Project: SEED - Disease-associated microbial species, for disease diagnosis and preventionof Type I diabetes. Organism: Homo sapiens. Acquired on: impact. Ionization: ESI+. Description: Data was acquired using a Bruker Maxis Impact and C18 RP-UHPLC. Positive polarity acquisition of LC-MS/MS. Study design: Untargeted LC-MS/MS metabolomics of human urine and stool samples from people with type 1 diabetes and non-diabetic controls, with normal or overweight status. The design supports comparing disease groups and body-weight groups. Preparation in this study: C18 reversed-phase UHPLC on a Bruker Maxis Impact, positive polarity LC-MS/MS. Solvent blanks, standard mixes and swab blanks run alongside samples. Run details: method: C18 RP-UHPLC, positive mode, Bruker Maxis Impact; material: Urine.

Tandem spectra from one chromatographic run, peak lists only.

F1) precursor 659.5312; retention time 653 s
peak_mz | 659.532 | 321.246 | 323.261 | 657.509 | 339.297 | 629.105 | 317.182 | 447.302 | 322.250 | 377.270 | 505.340 | 379.288 | 324.268 | 656.695 | 373.239 | 656.452 | 656.535 | 633.773 | 628.759 | 638.779 | 563.382 | 345.212 | 340.308 | 621.429 | 445.298 | 438.300 | 226.959 | 467.312 | 554.375 | 657.124 | 656.939 | 409.269 | 496.341
RelativeIntensity | 999 | 183 | 142 | 105 | 102 | 39 | 39 | 38 | 33 | 33 | 32 | 32 | 29 | 29 | 29 | 28 | 27 | 24 | 24 | 23 | 22 | 22 | 21 | 20 | 19 | 19 | 18 | 17 | 16 | 16 | 15 | 15 | 15

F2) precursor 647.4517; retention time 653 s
peak_mz | 337.111 | 647.446 | 629.107 | 628.772 | 629.435 | 645.507 | 629.780 | 645.476 | 338.116 | 438.297 | 505.343 | 409.278 | 467.314 | 226.956 | 447.300 | 563.386 | 644.521 | 525.357
RelativeIntensity | 999 | 531 | 499 | 448 | 176 | 93 | 85 | 84 | 78 | 55 | 53 | 52 | 51 | 51 | 37 | 35 | 34 | 32

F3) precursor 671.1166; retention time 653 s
peak_mz | 648.120 | 648.452 | 648.788 | 649.121 | 649.456 | 628.771 | 265.967 | 226.958 | 647.776 | 651.710 | 629.103 | 649.789 | 385.244 | 647.441 | 669.526 | 648.372 | 383.227 | 668.509 | 651.959 | 389.232 | 652.460 | 668.450 | 648.872 | 648.688 | 667.479 | 669.456 | 651.468 | 386.241 | 129.989 | 90.978 | 668.561 | 629.438 | 647.932 | 648.211 | 158.967 | 216.925
RelativeIntensity | 999 | 772 | 607 | 210 | 125 | 99 | 81 | 79 | 73 | 66 | 62 | 55 | 51 | 51 | 46 | 43 | 38 | 37 | 34 | 32 | 27 | 26 | 26 | 25 | 24 | 24 | 23 | 21 | 20 | 19 | 17 | 16 | 15 | 15 | 15 | 15

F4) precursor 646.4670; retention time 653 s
peak_mz | 337.112 | 628.771 | 629.105 | 643.498 | 317.176 | 438.299 | 447.300 | 380.250 | 389.253 | 644.478 | 496.341 | 563.387 | 409.275 | 621.439 | 505.344 | 158.970 | 642.787 | 186.127 | 629.437 | 331.213
RelativeIntensity | 999 | 416 | 232 | 228 | 192 | 126 | 111 | 90 | 88 | 84 | 80 | 77 | 67 | 63 | 59 | 58 | 57 | 57 | 56 | 52

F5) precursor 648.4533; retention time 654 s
peak_mz | 648.453 | 337.110 | 628.771 | 629.102 | 338.114 | 629.444 | 438.295 | 525.360 | 447.299
RelativeIntensity | 999 | 101 | 26 | 18 | 14 | 12 | 6 | 5 | 5

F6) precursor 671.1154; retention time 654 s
peak_mz | 648.456 | 648.120 | 648.789 | 649.122 | 649.456 | 226.956 | 669.524 | 651.706 | 158.967 | 647.449 | 649.789 | 265.965 | 629.104 | 647.784 | 668.512 | 628.777 | 648.323 | 129.990 | 389.262 | 651.950 | 333.173 | 668.466 | 648.004 | 383.227 | 667.463 | 648.931 | 648.592 | 606.555 | 648.264 | 385.236 | 667.711 | 648.983 | 648.544 | 216.936 | 386.246 | 334.171
RelativeIntensity | 999 | 843 | 700 | 341 | 76 | 60 | 46 | 43 | 42 | 38 | 38 | 35 | 30 | 30 | 28 | 26 | 22 | 22 | 20 | 19 | 18 | 17 | 16 | 14 | 14 | 14 | 14 | 13 | 13 | 13 | 13 | 13 | 13 | 12 | 12 | 11

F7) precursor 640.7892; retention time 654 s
peak_mz | 638.436 | 638.102 | 638.773 | 639.106 | 339.294 | 317.179 | 496.340 | 409.277 | 438.295 | 380.252 | 447.304 | 638.964 | 467.818 | 186.130 | 467.322 | 638.614 | 638.546 | 389.259 | 438.794 | 603.551 | 351.234 | 380.752 | 158.967 | 216.925 | 505.346 | 637.554 | 583.409 | 357.207 | 371.245 | 226.956 | 525.376 | 117.091 | 637.483 | 301.146 | 563.387 | 564.388
RelativeIntensity | 999 | 703 | 484 | 232 | 218 | 153 | 144 | 124 | 121 | 119 | 99 | 98 | 90 | 89 | 83 | 81 | 79 | 79 | 77 | 75 | 68 | 67 | 62 | 60 | 58 | 58 | 56 | 54 | 52 | 51 | 49 | 47 | 46 | 45 | 45 | 44

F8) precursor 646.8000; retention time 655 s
peak_mz | 337.111 | 629.110 | 628.771 | 447.299 | 505.343 | 317.176 | 338.112 | 643.498 | 438.296 | 563.386 | 621.428 | 467.317 | 644.519 | 409.274 | 389.259 | 380.258 | 496.340
RelativeIntensity | 999 | 165 | 155 | 132 | 127 | 112 | 108 | 108 | 99 | 98 | 90 | 88 | 86 | 84 | 81 | 65 | 61

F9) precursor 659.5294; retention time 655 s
peak_mz | 659.531 | 321.246 | 447.300 | 657.511 | 389.261 | 339.296 | 505.342 | 563.385 | 621.428 | 323.260 | 638.438 | 409.271 | 525.363 | 175.135 | 622.440 | 438.297 | 656.502 | 226.954 | 158.969 | 656.564 | 467.317 | 117.094 | 216.931 | 638.112 | 467.823 | 496.341 | 265.967 | 379.290 | 186.127 | 313.199 | 656.700 | 638.786 | 525.871
RelativeIntensity | 999 | 199 | 198 | 184 | 175 | 144 | 142 | 138 | 120 | 81 | 77 | 70 | 70 | 68 | 67 | 67 | 67 | 65 | 58 | 58 | 53 | 52 | 52 | 52 | 51 | 51 | 49 | 46 | 46 | 45 | 44 | 44 | 42

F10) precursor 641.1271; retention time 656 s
peak_mz | 638.440 | 638.101 | 638.774 | 438.294 | 639.108 | 317.178 | 409.276 | 638.963 | 380.254 | 447.300 | 496.336 | 467.318 | 639.444 | 389.253 | 380.757 | 639.524 | 117.093 | 496.840 | 505.343 | 409.783 | 351.232 | 525.855 | 563.384 | 525.361 | 621.426 | 638.608 | 638.559 | 623.434 | 638.710 | 175.137 | 637.541 | 438.804 | 467.805 | 554.885 | 603.415 | 313.205
RelativeIntensity | 999 | 799 | 519 | 240 | 206 | 194 | 173 | 165 | 162 | 162 | 151 | 146 | 131 | 128 | 125 | 110 | 104 | 95 | 94 | 92 | 85 | 81 | 78 | 75 | 66 | 65 | 61 | 56 | 54 | 50 | 48 | 47 | 47 | 43 | 43 | 40

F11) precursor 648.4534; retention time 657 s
peak_mz | 648.453 | 337.111 | 338.114
RelativeIntensity | 999 | 43 | 5

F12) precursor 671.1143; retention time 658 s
peak_mz | 648.454 | 648.119 | 648.788 | 649.121 | 649.454 | 649.792 | 226.956 | 647.776 | 265.965 | 647.969 | 647.440 | 669.507
RelativeIntensity | 999 | 854 | 669 | 303 | 118 | 22 | 21 | 17 | 16 | 15 | 14 | 10

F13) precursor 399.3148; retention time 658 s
peak_mz | 399.314 | 129.990 | 397.295 | 397.466 | 396.468
RelativeIntensity | 999 | 102 | 31 | 27 | 18

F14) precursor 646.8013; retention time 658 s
peak_mz | 337.111 | 447.302 | 409.274 | 505.341 | 621.428 | 563.384 | 438.297 | 317.178 | 389.257 | 467.315 | 496.338 | 380.254 | 117.093 | 409.776 | 525.359 | 643.497
RelativeIntensity | 999 | 259 | 225 | 192 | 176 | 160 | 153 | 127 | 127 | 124 | 101 | 93 | 84 | 84 | 76 | 76

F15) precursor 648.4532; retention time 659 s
peak_mz | 648.454 | 337.110
RelativeIntensity | 999 | 24

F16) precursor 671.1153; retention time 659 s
peak_mz | 648.454 | 648.119 | 648.788 | 649.122 | 649.457 | 649.794 | 226.957 | 265.968 | 667.803 | 647.787 | 158.969 | 129.991 | 667.472 | 669.515 | 667.953 | 387.258 | 648.655 | 668.131
RelativeIntensity | 999 | 910 | 649 | 316 | 120 | 42 | 20 | 16 | 14 | 12 | 12 | 12 | 11 | 11 | 11 | 11 | 10 | 10

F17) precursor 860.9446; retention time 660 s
peak_mz | 860.944 | 226.955 | 857.630 | 158.970 | 858.621 | 438.294 | 496.339 | 265.965 | 648.455 | 858.103 | 337.106 | 583.402 | 352.901 | 840.594 | 859.120 | 857.108
RelativeIntensity | 999 | 46 | 41 | 41 | 38 | 33 | 29 | 26 | 25 | 23 | 22 | 22 | 21 | 21 | 20 | 19

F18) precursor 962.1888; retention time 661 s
peak_mz | 960.682 | 962.187
RelativeIntensity | 999 | 230

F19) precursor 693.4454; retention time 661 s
peak_mz | 648.452 | 648.117 | 691.810 | 648.788 | 691.477 | 226.956 | 649.123 | 216.926 | 649.450 | 158.967 | 690.557 | 352.901 | 668.140 | 90.978 | 649.787 | 667.462 | 691.140 | 649.012 | 648.051 | 667.796 | 679.463 | 691.390 | 218.924 | 690.978 | 648.720 | 690.441 | 648.672 | 691.714 | 666.803 | 438.796 | 667.120 | 207.142 | 411.251 | 648.373 | 243.948
RelativeIntensity | 999 | 796 | 641 | 591 | 525 | 283 | 231 | 155 | 141 | 107 | 53 | 40 | 38 | 37 | 34 | 34 | 34 | 33 | 33 | 32 | 32 | 32 | 31 | 31 | 30 | 29 | 28 | 27 | 26 | 26 | 26 | 26 | 26 | 26 | 25

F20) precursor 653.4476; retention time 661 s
peak_mz | 337.111 | 651.707 | 338.115 | 651.459 | 650.126 | 649.790 | 649.456 | 226.956 | 653.454 | 650.464 | 650.520 | 648.784 | 649.123 | 317.177 | 648.454 | 158.966 | 315.163 | 339.116 | 651.614 | 243.945 | 629.100 | 447.294 | 629.781 | 628.769 | 629.435
RelativeIntensity | 999 | 271 | 239 | 232 | 222 | 218 | 82 | 72 | 67 | 52 | 49 | 47 | 41 | 32 | 28 | 28 | 27 | 24 | 19 | 17 | 14 | 14 | 13 | 11 | 11

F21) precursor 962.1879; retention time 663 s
peak_mz | 960.681 | 962.187 | 960.476
RelativeIntensity | 999 | 198 | 13

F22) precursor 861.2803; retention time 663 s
peak_mz | 861.278 | 859.628 | 858.622 | 226.956 | 857.580 | 525.370 | 265.969 | 859.535 | 838.917 | 467.328 | 857.645 | 639.504 | 216.928 | 612.929 | 107.969 | 859.101 | 158.963 | 438.306 | 362.928
RelativeIntensity | 999 | 28 | 24 | 20 | 20 | 19 | 16 | 16 | 15 | 15 | 14 | 14 | 13 | 13 | 13 | 12 | 11 | 11 | 11

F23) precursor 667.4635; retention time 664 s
peak_mz | 648.119 | 648.452 | 648.787 | 667.466 | 649.120 | 649.453 | 664.481 | 665.581 | 226.954 | 665.485 | 158.967 | 665.960 | 649.785 | 648.539 | 651.963 | 647.929 | 648.228 | 129.990
RelativeIntensity | 999 | 982 | 601 | 347 | 239 | 69 | 52 | 40 | 26 | 26 | 17 | 17 | 16 | 14 | 13 | 12 | 11 | 11

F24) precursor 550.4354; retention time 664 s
peak_mz | 550.433 | 166.090 | 165.081 | 533.403 | 548.494 | 386.388 | 226.959 | 387.383 | 337.110 | 532.428 | 137.063
RelativeIntensity | 999 | 61 | 52 | 51 | 50 | 49 | 46 | 46 | 39 | 38 | 29

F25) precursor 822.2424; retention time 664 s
peak_mz | 822.245 | 226.956 | 819.623 | 820.317 | 819.569 | 820.589 | 265.966 | 820.068 | 764.532 | 819.232 | 786.078 | 818.899 | 342.224 | 785.556 | 818.572
RelativeIntensity | 999 | 79 | 70 | 58 | 55 | 52 | 47 | 36 | 35 | 34 | 30 | 29 | 26 | 25 | 25

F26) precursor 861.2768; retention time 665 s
peak_mz | 861.276 | 859.634 | 226.955 | 857.604 | 554.379 | 175.958 | 670.470 | 107.971 | 858.667 | 846.327 | 838.907 | 467.317 | 858.609 | 438.290
RelativeIntensity | 999 | 44 | 27 | 23 | 19 | 18 | 17 | 14 | 14 | 13 | 12 | 12 | 11 | 11

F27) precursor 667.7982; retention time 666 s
peak_mz | 648.118 | 667.800 | 648.453 | 648.787 | 649.123 | 649.451 | 665.581 | 226.956 | 664.475 | 665.474 | 383.228 | 649.794 | 666.214 | 664.528 | 158.968 | 665.975 | 651.706 | 648.606 | 647.905
RelativeIntensity | 999 | 868 | 833 | 476 | 178 | 54 | 43 | 39 | 31 | 28 | 26 | 20 | 20 | 19 | 19 | 18 | 17 | 11 | 11

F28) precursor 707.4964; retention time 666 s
peak_mz | 639.506 | 365.142 | 640.509 | 707.503 | 366.145 | 705.563 | 226.956 | 704.485 | 641.516 | 648.449 | 705.503 | 648.114 | 704.545 | 90.979 | 705.924 | 158.969 | 705.436 | 227.962 | 648.788 | 401.233 | 704.213 | 365.049 | 367.146 | 704.735 | 265.967 | 649.133 | 704.996 | 704.148 | 365.083 | 649.088 | 705.664
RelativeIntensity | 999 | 777 | 436 | 380 | 130 | 128 | 93 | 93 | 91 | 85 | 76 | 73 | 73 | 62 | 56 | 56 | 54 | 51 | 49 | 38 | 36 | 35 | 33 | 30 | 29 | 28 | 28 | 24 | 23 | 22 | 22

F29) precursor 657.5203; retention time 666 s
peak_mz | 317.178 | 657.517 | 654.545 | 318.181 | 621.431 | 447.301 | 655.540 | 563.386 | 505.344 | 389.257 | 438.296 | 315.166 | 117.094 | 373.239 | 496.340 | 448.309 | 351.230 | 380.257 | 622.424 | 321.249 | 438.802 | 175.136 | 409.275 | 255.162 | 347.226 | 653.540 | 115.077 | 467.326 | 371.238 | 226.959 | 317.109
RelativeIntensity | 999 | 443 | 315 | 215 | 176 | 154 | 130 | 125 | 106 | 86 | 79 | 70 | 64 | 60 | 59 | 55 | 54 | 53 | 49 | 46 | 41 | 40 | 40 | 38 | 38 | 38 | 37 | 37 | 34 | 33 | 33

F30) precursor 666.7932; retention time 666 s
peak_mz | 648.119 | 648.453 | 648.787 | 666.793 | 649.119 | 663.471 | 664.480 | 226.955 | 664.536 | 649.451 | 383.219 | 648.338 | 447.295 | 265.960 | 664.603 | 663.775 | 648.670
RelativeIntensity | 999 | 859 | 457 | 203 | 150 | 124 | 57 | 53 | 48 | 21 | 20 | 18 | 14 | 14 | 14 | 14 | 12

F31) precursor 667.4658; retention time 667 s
peak_mz | 667.466 | 648.454 | 648.118 | 648.787 | 649.123 | 649.453 | 665.576 | 664.475 | 665.481 | 226.954 | 383.225 | 648.699
RelativeIntensity | 999 | 321 | 293 | 205 | 72 | 32 | 30 | 30 | 21 | 15 | 7 | 7

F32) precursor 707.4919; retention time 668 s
peak_mz | 639.504 | 365.143 | 640.509 | 366.145 | 226.955 | 705.561 | 648.453 | 704.477 | 704.554 | 641.510 | 705.494 | 158.966 | 705.936 | 648.789 | 639.417 | 705.427 | 667.798 | 648.114 | 401.229 | 669.464 | 667.470 | 693.470 | 399.227 | 640.438 | 704.998 | 359.257 | 703.525 | 90.978 | 683.141 | 704.221 | 641.463
RelativeIntensity | 999 | 794 | 528 | 207 | 139 | 138 | 114 | 82 | 73 | 69 | 64 | 56 | 56 | 50 | 50 | 46 | 43 | 42 | 36 | 35 | 32 | 31 | 30 | 29 | 28 | 27 | 26 | 26 | 26 | 26 | 25

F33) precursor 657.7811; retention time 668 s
peak_mz | 317.178 | 657.782 | 655.550 | 654.545 | 318.180 | 655.508 | 389.257 | 563.384 | 505.339 | 621.420 | 315.162 | 447.299 | 448.306 | 438.296 | 117.092 | 380.759 | 186.128 | 390.261 | 319.188 | 409.279 | 496.837 | 409.780 | 331.219 | 342.227 | 622.435 | 400.268 | 496.342 | 321.246 | 380.251 | 157.106
RelativeIntensity | 999 | 604 | 229 | 211 | 176 | 166 | 109 | 82 | 81 | 80 | 79 | 78 | 57 | 54 | 53 | 46 | 44 | 43 | 39 | 39 | 37 | 36 | 36 | 36 | 35 | 35 | 35 | 34 | 34 | 33

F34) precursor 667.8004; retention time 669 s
peak_mz | 667.800 | 648.117 | 648.453 | 648.789 | 649.125 | 665.571 | 665.480 | 226.956 | 383.227 | 664.477 | 649.452 | 665.534 | 665.957 | 651.701 | 158.968 | 563.382
RelativeIntensity | 999 | 152 | 126 | 65 | 31 | 14 | 12 | 11 | 10 | 10 | 8 | 7 | 7 | 7 | 5 | 5

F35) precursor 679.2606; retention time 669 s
peak_mz | 365.141 | 337.109 | 366.144 | 338.112 | 648.451 | 676.572 | 677.456 | 367.147 | 677.526 | 676.528 | 657.783 | 365.072 | 621.425 | 657.442 | 447.300 | 157.105 | 505.333 | 438.292 | 496.328 | 226.957 | 175.137 | 389.257 | 243.103 | 675.557 | 331.216 | 380.261 | 648.115 | 158.967 | 429.288 | 583.395
RelativeIntensity | 999 | 411 | 257 | 88 | 48 | 47 | 45 | 44 | 41 | 36 | 26 | 22 | 22 | 22 | 20 | 20 | 19 | 19 | 18 | 17 | 16 | 16 | 16 | 16 | 15 | 15 | 14 | 14 | 13 | 13

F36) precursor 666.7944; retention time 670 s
peak_mz | 666.792 | 648.454 | 648.118 | 648.786 | 663.475 | 664.473 | 649.117 | 226.956 | 621.429 | 664.529 | 380.256 | 409.268 | 447.301 | 438.295
RelativeIntensity | 999 | 937 | 903 | 511 | 316 | 192 | 137 | 98 | 92 | 88 | 86 | 79 | 73 | 68

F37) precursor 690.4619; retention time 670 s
peak_mz | 667.800 | 667.464 | 668.133 | 668.468 | 668.804 | 226.955 | 687.526 | 667.125 | 688.523 | 648.447 | 666.795 | 216.926 | 648.119 | 687.477 | 158.966 | 669.139 | 688.463 | 403.260 | 667.658 | 648.791 | 649.123 | 667.371 | 669.451 | 667.223
RelativeIntensity | 999 | 976 | 653 | 283 | 128 | 76 | 65 | 64 | 54 | 46 | 39 | 36 | 36 | 34 | 30 | 30 | 28 | 21 | 18 | 18 | 17 | 16 | 14 | 13

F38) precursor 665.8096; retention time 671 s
peak_mz | 663.475 | 648.121 | 648.453 | 226.955 | 505.340 | 662.524 | 648.784 | 467.316 | 438.792 | 563.388 | 409.277 | 496.338 | 389.262 | 525.354 | 438.294 | 621.423 | 117.091
RelativeIntensity | 999 | 678 | 461 | 301 | 205 | 195 | 185 | 157 | 151 | 146 | 138 | 135 | 134 | 128 | 121 | 120 | 106

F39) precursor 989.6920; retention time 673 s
peak_mz | 989.700 | 226.957 | 961.188 | 362.929 | 265.967 | 158.969 | 506.344 | 960.680 | 795.551 | 430.915 | 447.911 | 337.108 | 466.862 | 379.920
RelativeIntensity | 999 | 26 | 20 | 15 | 14 | 13 | 12 | 11 | 11 | 10 | 9 | 9 | 9 | 9

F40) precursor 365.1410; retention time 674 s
peak_mz | 365.140 | 90.978 | 158.967 | 226.954 | 243.101 | 105.034 | 363.220 | 163.081 | 244.105
RelativeIntensity | 999 | 572 | 377 | 139 | 53 | 47 | 30 | 26 | 24
